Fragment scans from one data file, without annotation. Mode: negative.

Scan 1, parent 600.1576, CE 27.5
strong (>30%): 61.987
medium (5-30%): 59.012 152.011 243.066 537.161
weak (<5%): 71.013 91.018 96.959 108.021 109.028 113.023 134.036 135.008 137.024 153.019 160.016 171.102 175.040 193.050 209.118 285.041 538.165 563.249 564.252

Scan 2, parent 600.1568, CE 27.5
strong (>30%): 61.987

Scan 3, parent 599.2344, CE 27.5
strong (>30%): 108.020 152.010 599.234
medium (5-30%): 59.012 61.987 71.012 85.028 96.959 109.029 153.018 165.127 183.138 315.072
weak (<5%): 69.033 73.028 95.013 101.023 125.023 151.039 163.040 227.128 297.061 525.196

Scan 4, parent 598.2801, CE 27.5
strong (>30%): 128.034 143.045 272.089 306.076
medium (5-30%): 58.028 59.012 74.023 86.023 96.959 99.055 146.045 160.006 177.033 179.045 210.088 254.078 288.066 307.079 598.275
weak (<5%): 71.013 87.055 109.039 127.050 135.055 141.065 153.066 167.045 185.056

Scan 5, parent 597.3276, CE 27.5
strong (>30%): 183.138 597.328
medium (5-30%): 59.012 71.012 165.128 184.142 209.118 227.128 387.202
weak (<5%): 57.033 85.028 89.023 101.023 111.080 113.023 225.148 253.181

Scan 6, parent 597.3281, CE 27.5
strong (>30%): 165.128 183.138 597.328
medium (5-30%): 59.013 71.013 85.028 89.023 101.023 184.141 209.118 227.128 269.046 387.203
weak (<5%): 57.033 73.028 88.987 111.080 113.023 119.034 225.149 268.036 369.193 431.098

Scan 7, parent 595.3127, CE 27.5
strong (>30%): 183.138 595.312
medium (5-30%): 59.013 71.012 85.028 165.128 184.141 209.117 227.128
weak (<5%): 57.033 61.987 73.028 89.023 93.033 101.023 111.080 113.023 137.023 152.083 153.091 205.122 223.133 228.132 285.040

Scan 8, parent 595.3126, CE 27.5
strong (>30%): 165.128 183.138 595.312
medium (5-30%): 59.013 71.012 111.080 153.091 209.118 227.128
weak (<5%): 57.033 85.028 89.023 101.023 113.023 163.112 166.131 184.142 205.123 385.185

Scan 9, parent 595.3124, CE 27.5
strong (>30%): 165.128 183.138 227.128
medium (5-30%): 59.012 71.012 85.028 89.023 101.023 111.080 113.023 161.045 197.154 207.138 209.117 225.149 228.132 251.128 269.139 389.181 595.313
weak (<5%): 57.033 73.028 95.012 153.091 184.141 205.123 285.039 329.160

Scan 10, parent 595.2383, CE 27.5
strong (>30%): 59.012 227.128
medium (5-30%): 61.987 71.013 85.028 89.023 93.033 101.023 113.023 125.024 149.023 161.044 163.039 164.046 165.127 175.003 178.062 183.138 190.026 193.086 197.118 205.051 223.061 389.183 397.135
weak (<5%): 87.007 191.055 285.040

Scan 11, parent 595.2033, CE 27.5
strong (>30%): 121.028
medium (5-30%): 59.012 429.139
weak (<5%): 71.012 85.028 89.023 101.023 103.039 122.032 125.023 163.060 190.026 205.050 307.103

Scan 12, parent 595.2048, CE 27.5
strong (>30%): 59.013 71.013 93.033 121.028 137.023 190.027 205.050 223.061 227.071 427.124
medium (5-30%): 73.028 85.028 89.023 101.023 103.039 119.034 125.023 149.024 163.061 164.047 175.003 191.030 197.060 206.054 207.055 224.064 285.040 307.104

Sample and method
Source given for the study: Wisteria sinensis
Acquired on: Q Exactive
Study: Reference metabolome of Wisteria sinensis, several tissues, redundant spectra removed
